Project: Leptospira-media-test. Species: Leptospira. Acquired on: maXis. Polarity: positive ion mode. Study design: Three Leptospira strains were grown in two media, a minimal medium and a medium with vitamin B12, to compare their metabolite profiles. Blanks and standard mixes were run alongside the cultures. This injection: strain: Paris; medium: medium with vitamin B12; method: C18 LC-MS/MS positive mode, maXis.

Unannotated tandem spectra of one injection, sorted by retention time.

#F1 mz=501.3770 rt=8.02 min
strong (>30%): 501.3768
medium (5-30%): 283.2624

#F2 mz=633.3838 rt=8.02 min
strong (>30%): 633.3838
medium (5-30%): 283.2666 311.2990 312.2964
weak (<5%): 133.0876 630.3751 631.3806 284.2724 481.2610 437.2337 393.2056

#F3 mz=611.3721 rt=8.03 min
strong (>30%): 611.3693
medium (5-30%): 283.2648 311.2979
weak (<5%): 284.2674 133.0850 312.3055 89.0595 609.3479 523.2690 177.1107 608.8622 393.2196 608.3584

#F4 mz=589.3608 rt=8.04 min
strong (>30%): 589.3596
medium (5-30%): 283.2657 284.2680
weak (<5%): 311.2979 133.0868 89.0611 586.8577 587.3590 586.3538 481.2613 312.3013 569.3255 166.0913 285.2754 479.2386

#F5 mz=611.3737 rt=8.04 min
strong (>30%): 611.3729
medium (5-30%): 283.2650 311.2972 284.2680
weak (<5%): 133.0879 609.3417 89.0605 312.3023 285.2720 437.2375 177.1119 592.3515 525.2860 309.2806 608.3677 597.3417 99.0472

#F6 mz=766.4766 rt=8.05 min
strong (>30%): 766.4720 311.2966
medium (5-30%): 312.3029 763.9674 763.4691 133.0873 177.1127
weak (<5%): 764.9592 764.4704 287.1484 89.0617 87.0448 525.2940 311.2144 144.0778 221.1383 762.9600 199.0948 217.1045 307.2641 109.1064

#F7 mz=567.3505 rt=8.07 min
strong (>30%): 567.3495
medium (5-30%): 283.2673 284.2711
weak (<5%): 311.2979 133.0890 564.3448 565.3317 89.0616 87.0468 177.1132 391.1987 393.2167 285.2698 99.0453

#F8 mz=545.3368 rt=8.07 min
strong (>30%): 545.3367
medium (5-30%): 283.2673
weak (<5%): 284.2699 542.8300 89.0604 542.3243 311.2985 133.0878 285.2745 87.0469 109.1027 95.0890 111.0444 144.0790 99.0469 391.1943 283.1958

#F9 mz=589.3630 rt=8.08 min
strong (>30%): 589.3633
medium (5-30%): 283.2678
weak (<5%): 284.2713 311.2987 133.0892 586.3523 312.3045 309.2831 481.2599

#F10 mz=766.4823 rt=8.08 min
strong (>30%): 766.4775 311.2993
medium (5-30%): 133.0880 312.3018 763.4680 177.1151 763.9676 764.4680
weak (<5%): 89.0605 481.2688 437.2426 393.2242 195.1270 482.2770 199.0948 243.1298 375.2144 313.2787 419.2408 764.9522 261.1375

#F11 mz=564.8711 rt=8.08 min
strong (>30%): 283.2661
medium (5-30%): 284.2704 133.0869 563.0135 89.0608 311.2970
weak (<5%): 562.6708 393.2046 99.0433 563.3486 479.2567

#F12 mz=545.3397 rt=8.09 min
strong (>30%): 545.3392
medium (5-30%): 283.2682 284.2724
weak (<5%): 542.3307 542.8328 99.0444 391.2072 89.0611 133.0906 435.2290 311.3046 155.0727 285.2755 95.0690 347.1751 321.1331 543.3275

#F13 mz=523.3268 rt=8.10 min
strong (>30%): 523.3256
medium (5-30%): 283.2686 284.2726
weak (<5%): 89.0622 520.8223 133.0873 283.2070 520.3137 177.1169 521.3134 347.1724 521.2848 311.2730 99.0462 285.2791 435.2202

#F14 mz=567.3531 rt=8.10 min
strong (>30%): 567.3524 283.2693
medium (5-30%): 284.2711 311.3012
weak (<5%): 89.0633 133.0914 312.3023 564.8517 309.2824 435.2269

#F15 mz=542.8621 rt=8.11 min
strong (>30%): 283.2691
medium (5-30%): 284.2762 311.3019 89.0635 133.0901
weak (<5%): 174.0794 95.0872 391.2068

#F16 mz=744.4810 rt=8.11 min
strong (>30%): 311.3002
medium (5-30%): 312.3046 741.4601 133.0885 177.1167 741.9611 89.0610 742.4642 313.3068
weak (<5%): 309.2848 137.0630 481.2730 175.0991 331.1837 267.2749 437.2412 287.1533 375.2138 419.2361 305.1654 525.3016 239.1591 155.0735 742.9495 656.4274

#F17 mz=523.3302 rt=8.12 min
strong (>30%): 523.3288 283.2700
medium (5-30%): 284.2730
weak (<5%): 133.0882 285.2711 311.3010 520.3224 520.8265 521.3180

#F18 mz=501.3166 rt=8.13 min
strong (>30%): 501.3162 283.2698
medium (5-30%): 284.2731
weak (<5%): 498.3084 133.0933 89.0628 498.8120 499.3192 285.2765 109.1039 435.2392 95.0902 161.0716

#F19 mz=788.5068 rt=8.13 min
strong (>30%): 788.5009 311.3029
medium (5-30%): 312.3064 133.0899 785.4891 89.0613 177.1163 786.0021
weak (<5%): 786.4911 766.4911 313.3081 437.2476 283.1823 393.2158 722.4507 243.1255 267.2704 481.2656 287.1555 261.1409

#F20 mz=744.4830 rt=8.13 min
strong (>30%): 311.3032
medium (5-30%): 312.3057 133.0889 741.9680 741.4558 89.0620 177.1174 742.4650
weak (<5%): 287.1552 243.1290 313.3011 331.1829 137.0658 199.1023 312.2445 437.2426 481.2687 742.9805 155.0737 393.2220 375.2107

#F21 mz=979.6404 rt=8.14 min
strong (>30%): 979.6411
medium (5-30%): 283.2705
weak (<5%): 284.2763 309.2858 975.6891 134.0930 977.6196 285.2771 177.1155 133.0878 832.5250 155.0766 976.6698

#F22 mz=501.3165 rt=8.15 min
strong (>30%): 501.3163 283.2706
medium (5-30%): 284.2755
weak (<5%): 419.0029 498.8165 174.0757 89.0609 177.1149 217.1091

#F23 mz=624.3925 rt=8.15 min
strong (>30%): 622.0436
medium (5-30%): 624.3914 540.0193
weak (<5%): 309.2875 478.0013 558.0286 393.9804 476.0045

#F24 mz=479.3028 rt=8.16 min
strong (>30%): 479.3034 283.2686
medium (5-30%): 284.2704 308.1237 364.1814 307.1142 252.0540 133.0904 476.2989 476.7980

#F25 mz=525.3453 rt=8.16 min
strong (>30%): 525.3438 283.2691
medium (5-30%): 523.3293 284.2760 523.8301
weak (<5%): 133.0888 89.0620 522.3502 309.2896 311.2902

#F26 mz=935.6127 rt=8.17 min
strong (>30%): 935.6125
medium (5-30%): 283.2708
weak (<5%): 284.2724 309.2855 311.3005 177.1194 854.5410 285.2799 811.0125 133.0880 876.5607

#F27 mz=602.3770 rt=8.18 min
strong (>30%): 602.3755
medium (5-30%): 309.2854
weak (<5%): 310.2882 311.3005 89.0613 133.0890 312.3076 99.0431 599.3760 177.1172 349.1922 111.0469 305.1636 600.3755 149.1340 599.8702 155.0702 479.2593

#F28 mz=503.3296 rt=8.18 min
strong (>30%): 503.3300 283.2683
medium (5-30%): 284.2745 501.3105
weak (<5%): 501.8110 500.3752 501.3863 133.0878 501.3583 500.3225 500.8280 109.1048 217.1070 419.0028

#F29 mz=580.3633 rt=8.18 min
strong (>30%): 580.3631
medium (5-30%): 309.2851 310.2877
weak (<5%): 577.3549 311.3025 577.6868 133.0899 89.0609 437.2426 577.8585 265.2610 135.1185 578.0229

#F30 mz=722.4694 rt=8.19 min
strong (>30%): 311.3014
medium (5-30%): 312.3053 133.0886 719.4476 719.9490 177.1169 89.0621
weak (<5%): 720.4569 375.2087 155.0738 720.9443 313.3034 331.1839 525.2955 87.0465 199.0983 111.0477 437.2446 243.1273 700.4421

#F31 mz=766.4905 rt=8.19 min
strong (>30%): 766.4827 311.3009
medium (5-30%): 312.3056 133.0894 763.4771 763.9718
weak (<5%): 177.1167 89.0620 764.4791 287.1519 744.4689 331.1825 437.2488 134.0938 481.2680 243.1292 722.4471 419.2361

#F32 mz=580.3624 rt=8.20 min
strong (>30%): 580.3620
medium (5-30%): 309.2851 310.2901
weak (<5%): 577.3552 311.3007 133.0871 577.6906 578.3543 89.0615 99.0466 577.8666 435.2269 177.1175

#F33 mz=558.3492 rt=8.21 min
strong (>30%): 558.3486
medium (5-30%): 309.2855 310.2891
weak (<5%): 89.0621 555.3423 311.2933 99.0456 556.3497 555.8451 133.0898 135.1228 391.1966 265.2591 121.1048 87.0434 95.0868 437.2440 111.0470 177.1155

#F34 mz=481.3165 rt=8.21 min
strong (>30%): 481.3157 283.2705
medium (5-30%): 478.8061 284.2722 479.2997 89.0630
weak (<5%): 133.0868 478.3159

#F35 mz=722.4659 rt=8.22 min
strong (>30%): 722.4552 311.3015
medium (5-30%): 312.3065 133.0890 719.4471 719.9485
weak (<5%): 89.0607 177.1181 243.1275 313.3085 720.9471 720.4539 375.2064 155.0733 287.1542 331.1824 575.2910 678.9266

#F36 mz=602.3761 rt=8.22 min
strong (>30%): 602.3758 309.2850
medium (5-30%): 310.2896
weak (<5%): 311.3029 133.0901 536.3441 437.2456 599.3667 135.1168 349.1926 283.2724 155.0751 600.3715 391.1967

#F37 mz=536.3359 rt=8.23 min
strong (>30%): 536.3337 309.2854
medium (5-30%): 310.2873
weak (<5%): 311.2900 533.8292 265.2599 89.0607 133.0893 533.3287 497.2861 135.1189 99.0452 155.0707 309.2270 423.2079 121.1060

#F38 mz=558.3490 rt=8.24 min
strong (>30%): 558.3485 309.2853
medium (5-30%): 310.2863
weak (<5%): 133.0878 311.2970 555.4005 555.3470 135.1222 177.1190 121.1028 349.1951 89.0591 109.1017 95.0872

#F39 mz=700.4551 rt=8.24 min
strong (>30%): 311.3010
medium (5-30%): 312.3043 133.0892 697.4298 697.9357 89.0620
weak (<5%): 698.4436 155.0753 309.2847 313.3024 87.0455 463.2667 217.1123 331.1878 137.0605 678.4265

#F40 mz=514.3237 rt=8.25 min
strong (>30%): 514.3212 309.2847
medium (5-30%): 310.2899
weak (<5%): 133.0890 311.2990 155.0750
